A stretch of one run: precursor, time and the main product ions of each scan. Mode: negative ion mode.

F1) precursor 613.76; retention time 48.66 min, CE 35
(261.10,182) (290.91,126) (341.02,257) (352.88,141) (522.11,142) (546.14,244) (549.26,133) (551.05,414) (551.86,1000) (567.08,918) (567.94,920) (569.85,615) (574.82,306) (603.84,125)

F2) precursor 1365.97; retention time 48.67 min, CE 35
(1306.68,1000) (1331.63,321)

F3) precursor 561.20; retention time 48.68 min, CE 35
(478.90,239) (493.34,129) (499.33,188) (500.95,98) (517.35,157) (519.05,123) (523.02,183) (526.29,348) (530.19,421) (538.44,129) (542.90,1000) (546.85,89) (553.51,153) (561.12,147)

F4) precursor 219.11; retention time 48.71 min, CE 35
(175.14,28) (201.06,1000) (203.18,34)

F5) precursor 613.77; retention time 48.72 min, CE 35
(491.11,101) (500.87,97) (545.41,115) (549.10,118) (550.02,101) (567.20,504) (567.96,269) (570.09,295) (578.06,302) (581.65,489) (584.37,89) (591.23,318) (595.28,1000) (596.55,260)

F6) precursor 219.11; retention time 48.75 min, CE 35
(175.07,23) (201.07,1000) (203.13,22)

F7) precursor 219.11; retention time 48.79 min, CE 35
(175.17,23) (201.07,1000) (203.11,21)

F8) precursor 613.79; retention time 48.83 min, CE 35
(275.10,575) (357.14,952) (396.14,546) (468.51,626) (470.12,951) (528.95,446) (545.67,423) (551.28,413) (559.82,456) (567.68,966) (581.78,951) (584.55,860) (594.96,465) (595.92,1000)

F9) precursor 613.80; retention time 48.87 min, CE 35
(465.11,182) (516.80,263) (523.51,425) (537.37,442) (538.52,183) (558.46,292) (559.40,864) (567.06,951) (567.96,349) (592.09,234) (595.06,1000) (595.71,425) (596.66,316) (604.84,215)

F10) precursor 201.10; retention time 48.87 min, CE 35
(74.93,31) (123.15,42) (128.86,40) (139.14,41) (156.96,134) (159.03,23) (183.16,177) (185.00,1000)

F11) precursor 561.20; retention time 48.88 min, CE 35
(444.32,284) (465.47,128) (467.48,131) (471.76,112) (486.79,124) (515.11,1000) (516.23,131) (517.19,317) (522.16,353) (531.27,151) (540.91,232) (542.89,666) (543.64,189) (551.38,197)

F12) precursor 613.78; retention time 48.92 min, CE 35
(483.20,177) (505.43,330) (523.82,157) (541.00,136) (555.25,503) (564.22,163) (566.91,226) (569.02,190) (572.11,330) (577.98,143) (592.02,556) (595.18,633) (596.06,1000) (613.94,323)

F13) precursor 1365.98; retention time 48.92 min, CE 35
(1303.57,1000) (1347.71,163)

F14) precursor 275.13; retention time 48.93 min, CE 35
(143.00,21) (197.23,21) (213.19,30) (219.07,37) (229.22,44) (231.08,64) (239.19,288) (241.06,34) (246.86,29) (257.19,1000)

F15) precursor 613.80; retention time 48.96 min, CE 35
(382.87,218) (477.10,114) (486.07,145) (555.64,288) (566.49,121) (567.36,146) (568.02,1000) (577.76,136) (581.82,169) (585.31,313) (590.75,616) (595.31,763) (596.37,554) (604.57,335)

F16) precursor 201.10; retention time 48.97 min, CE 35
(74.98,51) (92.91,53) (141.03,43) (156.97,134) (159.16,34) (183.01,225) (185.04,1000)

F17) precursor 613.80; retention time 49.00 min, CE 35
(384.42,263) (429.21,251) (477.36,252) (479.13,688) (511.40,217) (517.06,463) (522.81,273) (535.80,240) (540.43,374) (549.88,343) (554.51,373) (567.34,1000) (595.60,397) (604.93,199)

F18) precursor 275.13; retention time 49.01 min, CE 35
(213.05,60) (228.92,22) (231.11,67) (239.20,236) (256.59,27) (257.25,1000) (259.22,20)

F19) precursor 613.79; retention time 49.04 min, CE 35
(290.12,138) (428.04,116) (517.29,737) (522.11,82) (525.54,118) (537.17,197) (566.87,326) (567.71,168) (568.33,267) (569.91,321) (581.60,460) (595.65,1000) (605.18,136) (613.70,139)

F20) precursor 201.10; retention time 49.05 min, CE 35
(74.97,33) (139.25,32) (141.10,26) (157.00,218) (158.96,25) (183.05,220) (185.00,1000)

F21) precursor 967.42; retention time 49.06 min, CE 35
(747.06,397) (806.93,300) (849.07,641) (881.27,533) (920.85,256) (935.05,1000) (948.63,529) (951.85,353)

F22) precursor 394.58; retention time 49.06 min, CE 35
(253.17,707) (263.93,845) (273.40,371) (289.35,579) (297.97,353) (327.06,500) (331.31,985) (335.07,354) (336.05,439) (348.31,1000) (349.31,440) (350.76,479) (358.24,771) (377.01,655)

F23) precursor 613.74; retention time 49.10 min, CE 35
(479.16,306) (491.43,289) (499.79,391) (516.71,709) (521.02,210) (530.19,269) (540.29,255) (567.27,608) (570.23,270) (581.46,498) (586.11,406) (590.87,1000) (595.17,269) (605.40,415)

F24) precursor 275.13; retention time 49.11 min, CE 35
(213.18,28) (229.18,23) (230.99,74) (239.21,226) (241.16,25) (255.16,32) (257.23,1000)

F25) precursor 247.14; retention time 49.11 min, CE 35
(210.81,26) (229.18,1000)

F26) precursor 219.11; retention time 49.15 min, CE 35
(175.04,21) (201.06,1000)

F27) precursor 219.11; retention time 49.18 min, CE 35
(201.06,1000) (203.11,23)

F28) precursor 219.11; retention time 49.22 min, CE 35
(175.02,22) (201.03,1000) (203.18,35)

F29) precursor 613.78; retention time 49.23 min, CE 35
(364.41,500) (412.07,710) (483.40,294) (521.24,448) (536.52,378) (539.02,1000) (549.12,262) (566.93,687) (567.86,658) (590.23,403) (595.17,995) (595.91,620) (597.27,406) (603.94,521)

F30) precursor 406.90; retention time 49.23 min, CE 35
(151.86,39) (263.02,42) (290.16,35) (292.96,143) (304.97,67) (310.98,1000) (311.81,82) (345.07,45) (361.14,266) (370.36,39) (379.59,101) (388.33,172) (389.10,338) (391.32,42)

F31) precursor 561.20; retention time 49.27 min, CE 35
(389.10,78) (443.28,167) (457.08,72) (472.80,48) (474.03,72) (514.82,290) (517.00,96) (525.14,29) (533.10,58) (538.07,166) (543.03,1000) (544.11,78) (551.88,78) (561.10,25)

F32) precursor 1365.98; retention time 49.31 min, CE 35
(1273.44,452) (1345.78,1000)

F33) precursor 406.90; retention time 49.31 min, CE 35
(216.87,24) (292.96,255) (310.94,1000) (313.14,22) (360.21,127) (361.08,121) (363.37,62) (370.42,55) (379.52,24) (389.01,441) (390.16,39)

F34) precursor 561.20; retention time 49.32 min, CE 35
(353.23,74) (443.01,261) (470.78,162) (489.18,92) (489.89,101) (503.14,107) (506.99,254) (514.67,258) (517.34,83) (530.61,245) (533.02,166) (537.70,313) (542.41,301) (543.12,1000)

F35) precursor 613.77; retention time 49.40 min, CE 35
(389.22,587) (419.15,550) (467.40,612) (566.87,903) (567.95,928) (569.76,333) (571.91,431) (573.22,518) (581.13,834) (590.30,621) (591.14,353) (595.13,766) (596.24,1000) (604.59,610)

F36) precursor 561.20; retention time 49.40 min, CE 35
(431.23,229) (457.21,180) (460.77,225) (493.96,182) (501.49,269) (514.81,907) (515.76,687) (521.17,153) (525.10,185) (534.45,201) (538.48,253) (542.98,1000) (551.76,331) (554.35,237)

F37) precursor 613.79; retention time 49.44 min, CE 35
(341.17,98) (382.18,125) (434.03,144) (470.10,103) (517.26,283) (532.91,99) (537.03,106) (545.78,125) (556.87,114) (569.68,118) (578.21,138) (595.53,1000) (596.81,350) (604.75,248)

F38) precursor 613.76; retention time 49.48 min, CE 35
(373.21,439) (471.30,242) (496.14,218) (517.94,410) (545.16,372) (564.85,481) (568.00,581) (590.69,291) (592.04,277) (595.13,799) (596.15,344) (598.88,310) (603.81,1000) (613.87,709)

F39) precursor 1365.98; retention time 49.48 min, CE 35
(1106.14,1000) (1303.57,423)

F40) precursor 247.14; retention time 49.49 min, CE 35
(184.35,21) (202.95,35) (211.02,23) (229.17,1000) (231.17,25)

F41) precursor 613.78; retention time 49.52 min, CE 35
(296.91,223) (306.89,159) (329.17,151) (451.24,208) (517.58,164) (526.11,183) (542.89,367) (567.91,219) (590.30,577) (591.02,259) (591.92,153) (605.58,303) (606.23,256) (613.56,1000)

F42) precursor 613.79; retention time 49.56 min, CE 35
(313.90,301) (429.35,404) (451.22,270) (517.04,358) (523.95,234) (566.82,812) (567.98,206) (569.67,575) (575.25,426) (590.30,319) (594.95,535) (595.88,1000) (596.63,318) (597.28,178)

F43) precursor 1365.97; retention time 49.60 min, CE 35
(989.81,182) (1193.44,379) (1206.14,613) (1307.30,1000) (1345.77,332)

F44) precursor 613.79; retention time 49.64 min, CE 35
(309.15,293) (324.00,251) (381.20,406) (428.31,804) (486.40,524) (496.79,516) (508.43,424) (528.95,629) (555.28,284) (567.28,516) (577.11,379) (590.78,332) (595.62,1000) (598.07,410)

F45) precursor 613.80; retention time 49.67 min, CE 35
(409.64,203) (497.40,214) (527.98,190) (549.38,486) (550.99,269) (552.34,1000) (566.88,429) (567.73,365) (568.97,232) (570.62,318) (575.82,209) (582.30,263) (586.62,704) (596.21,709)

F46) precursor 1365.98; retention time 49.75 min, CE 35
(1277.70,420) (1319.55,374) (1366.04,1000)

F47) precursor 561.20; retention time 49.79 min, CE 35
(299.25,354) (431.14,353) (445.32,265) (503.04,401) (514.93,1000) (516.07,791) (516.87,354) (521.44,394) (524.99,365) (542.51,646) (543.24,415) (544.10,411) (552.30,607) (553.01,533)

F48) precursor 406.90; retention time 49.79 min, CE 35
(214.44,26) (220.37,28) (292.82,203) (311.02,1000) (319.36,28) (345.32,28) (358.79,96) (361.12,214) (363.01,48) (370.15,35) (372.99,30) (388.41,100) (389.10,220) (391.05,56)

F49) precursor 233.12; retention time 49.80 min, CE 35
(189.06,28) (215.17,1000) (217.15,34) (233.11,46)

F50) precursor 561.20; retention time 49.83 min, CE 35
(305.16,391) (389.06,218) (395.12,212) (499.21,133) (500.03,150) (503.83,133) (504.47,203) (515.04,567) (517.35,336) (525.32,255) (538.99,186) (542.76,1000) (550.87,224) (551.53,150)

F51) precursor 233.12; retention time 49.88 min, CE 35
(189.01,30) (215.16,1000) (217.04,25) (233.27,40)

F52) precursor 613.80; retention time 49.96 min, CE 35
(451.83,679) (485.04,377) (520.19,156) (521.92,187) (523.98,204) (550.23,120) (551.46,425) (561.26,297) (566.97,1000) (568.19,419) (576.23,168) (578.20,273) (595.41,535) (596.20,238)

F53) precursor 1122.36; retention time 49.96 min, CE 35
(1027.80,518) (1049.23,1000) (1076.04,482)

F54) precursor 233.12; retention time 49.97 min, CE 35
(215.15,1000) (217.04,43) (233.29,32)

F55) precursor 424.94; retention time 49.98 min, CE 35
(309.20,513) (327.06,172) (336.06,165) (336.86,174) (339.17,164) (366.98,268) (379.15,238) (381.01,277) (388.95,271) (406.33,224) (407.31,1000) (409.22,200) (415.51,164) (421.25,243)

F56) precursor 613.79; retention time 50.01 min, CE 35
(203.30,154) (351.26,221) (410.24,234) (421.27,307) (468.89,154) (546.10,312) (549.81,383) (567.17,261) (578.16,415) (586.73,973) (591.29,198) (595.15,1000) (596.12,285) (604.05,151)

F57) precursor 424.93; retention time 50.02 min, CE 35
(305.03,193) (310.77,212) (353.54,228) (365.41,206) (367.37,340) (378.39,641) (379.34,205) (380.45,232) (381.30,212) (386.62,464) (401.99,900) (406.37,1000) (407.07,749) (416.49,375)

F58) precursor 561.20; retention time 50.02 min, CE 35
(241.23,245) (339.29,210) (433.08,273) (465.13,539) (493.02,310) (502.78,199) (514.39,402) (515.21,600) (516.68,304) (537.61,419) (538.43,300) (543.06,1000) (544.00,311) (552.14,673)

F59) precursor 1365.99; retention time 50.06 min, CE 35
(1206.26,216) (1325.69,1000)

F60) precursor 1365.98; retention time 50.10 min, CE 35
(1329.41,1000)

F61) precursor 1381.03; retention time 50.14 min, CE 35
(1327.33,1000) (1344.04,107) (1362.80,454)

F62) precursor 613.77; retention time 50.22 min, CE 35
(460.24,430) (482.97,242) (516.71,179) (526.64,249) (532.38,181) (538.71,191) (545.86,310) (568.02,233) (577.40,173) (582.31,337) (585.33,222) (595.50,1000) (596.39,218) (603.79,302)

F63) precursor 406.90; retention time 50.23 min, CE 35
(142.36,30) (259.14,44) (285.19,47) (293.10,277) (310.97,1000) (312.22,52) (327.35,73) (360.15,36) (361.15,129) (361.79,55) (362.85,50) (369.27,51) (370.06,28) (388.97,391)

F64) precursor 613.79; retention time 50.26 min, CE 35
(392.41,388) (517.48,457) (522.33,195) (525.06,420) (540.88,179) (553.54,397) (566.73,385) (569.97,199) (581.44,462) (591.32,1000) (594.87,820) (595.48,251) (596.12,285) (603.80,273)

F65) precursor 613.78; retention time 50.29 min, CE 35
(293.43,278) (377.36,116) (407.18,73) (511.37,104) (543.09,73) (555.84,155) (568.05,230) (570.46,313) (580.16,122) (581.94,628) (595.23,889) (595.95,1000) (598.58,105) (605.75,292)

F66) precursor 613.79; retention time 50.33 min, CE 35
(447.83,248) (514.45,313) (520.97,286) (544.22,264) (546.12,216) (552.53,210) (567.05,773) (569.21,465) (570.12,244) (577.56,250) (581.56,437) (595.24,405) (595.89,1000) (604.86,925)

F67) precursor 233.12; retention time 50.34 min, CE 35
(215.18,1000) (217.15,24) (233.15,21)

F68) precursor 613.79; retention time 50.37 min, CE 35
(401.13,111) (523.95,211) (525.62,195) (539.54,431) (551.25,324) (552.64,133) (568.00,676) (569.34,367) (570.98,359) (576.02,169) (578.08,180) (595.42,822) (596.10,1000) (604.41,258)

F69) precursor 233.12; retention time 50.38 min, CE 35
(188.88,36) (215.18,1000)

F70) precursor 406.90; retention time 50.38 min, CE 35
(257.86,32) (291.41,28) (292.98,176) (311.00,1000) (319.21,46) (335.95,43) (360.53,57) (361.44,246) (362.92,154) (369.28,41) (371.00,48) (388.09,80) (389.02,313) (389.96,42)

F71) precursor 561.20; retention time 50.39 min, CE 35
(340.37,154) (433.32,134) (434.22,170) (498.80,170) (506.92,190) (508.28,137) (514.93,1000) (515.91,319) (519.50,150) (524.96,455) (542.95,402) (544.19,347) (551.89,211) (561.43,273)

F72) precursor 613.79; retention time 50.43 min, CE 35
(330.91,168) (340.33,101) (466.41,289) (472.33,110) (541.96,108) (560.33,251) (567.00,1000) (588.79,148) (595.06,713) (596.41,340) (598.84,232) (603.97,625) (605.15,332) (607.05,128)

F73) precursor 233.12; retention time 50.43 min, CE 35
(215.16,1000) (217.22,23) (233.35,28)

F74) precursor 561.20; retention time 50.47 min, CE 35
(391.54,219) (412.00,521) (423.24,441) (481.40,206) (487.13,230) (515.17,991) (517.24,1000) (526.22,206) (532.69,478) (543.10,881) (543.88,553) (551.02,614) (552.44,349) (557.72,236)

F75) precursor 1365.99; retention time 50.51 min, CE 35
(1037.00,532) (1327.90,479) (1350.38,1000)

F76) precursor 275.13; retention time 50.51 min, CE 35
(213.36,38) (229.00,46) (230.78,31) (239.15,101) (241.17,25) (257.24,1000) (258.94,52)

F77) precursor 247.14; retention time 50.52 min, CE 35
(201.00,21) (202.92,30) (210.90,22) (229.16,1000) (231.18,27)

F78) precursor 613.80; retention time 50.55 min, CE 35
(369.19,146) (409.50,203) (428.58,243) (521.16,471) (531.09,614) (538.91,157) (559.10,189) (566.65,411) (567.55,636) (569.14,135) (583.53,284) (586.40,698) (592.27,145) (595.61,1000)

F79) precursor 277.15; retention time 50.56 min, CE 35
(199.10,82) (201.03,45) (215.14,136) (216.21,29) (231.05,72) (233.05,100) (241.18,105) (248.98,45) (257.00,50) (259.26,1000)

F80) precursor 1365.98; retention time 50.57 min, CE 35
(1030.79,1000) (1301.91,717)

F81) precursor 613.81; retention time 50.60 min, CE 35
(313.22,438) (371.93,352) (391.55,450) (441.35,337) (465.57,420) (482.36,311) (538.64,297) (567.04,953) (568.06,324) (576.38,758) (594.91,695) (595.99,1000) (598.97,437) (604.40,739)

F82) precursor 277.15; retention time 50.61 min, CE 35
(199.14,180) (209.16,30) (215.19,172) (217.15,31) (218.47,28) (231.03,43) (233.10,104) (235.32,38) (241.18,59) (249.05,35) (259.14,1000) (259.76,25) (262.12,49) (265.22,34)

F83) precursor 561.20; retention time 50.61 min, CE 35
(199.14,94) (325.16,111) (453.10,215) (477.26,74) (504.70,73) (514.87,528) (515.59,277) (516.63,107) (518.10,159) (533.71,94) (537.48,149) (542.89,1000) (543.88,77) (545.28,435)

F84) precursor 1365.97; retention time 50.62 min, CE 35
(1336.47,1000)

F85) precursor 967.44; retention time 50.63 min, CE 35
(764.55,395) (806.85,583) (880.86,427) (904.51,1000) (923.48,274)

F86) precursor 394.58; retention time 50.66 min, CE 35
(234.98,345) (259.05,293) (279.82,261) (282.89,472) (331.79,297) (333.24,343) (348.29,341) (349.33,559) (350.14,573) (351.16,1000) (358.01,267) (366.95,260) (376.01,885) (376.91,400)

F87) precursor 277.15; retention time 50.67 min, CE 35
(140.93,20) (165.26,42) (194.99,26) (199.25,111) (215.08,241) (233.01,27) (241.27,31) (249.03,38) (259.16,1000)

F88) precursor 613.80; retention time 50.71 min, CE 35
(435.29,101) (452.14,92) (479.73,198) (481.31,181) (504.14,209) (521.09,108) (557.91,124) (567.10,209) (568.19,82) (569.82,163) (575.09,86) (595.60,1000) (604.84,98) (609.50,221)

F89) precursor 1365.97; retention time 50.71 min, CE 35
(923.36,371) (1106.31,1000) (1206.03,442)

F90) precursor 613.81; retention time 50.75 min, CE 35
(427.42,274) (470.35,431) (471.40,466) (540.15,304) (542.03,372) (545.90,295) (567.68,1000) (576.20,331) (577.84,304) (584.90,178) (595.07,501) (595.91,698) (605.07,943) (613.66,405)

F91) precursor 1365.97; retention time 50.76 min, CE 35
(1312.40,1000)

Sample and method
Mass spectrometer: LTQ-FT (Thermo Fisher Scientific)
Sample: a blank or control run
Project: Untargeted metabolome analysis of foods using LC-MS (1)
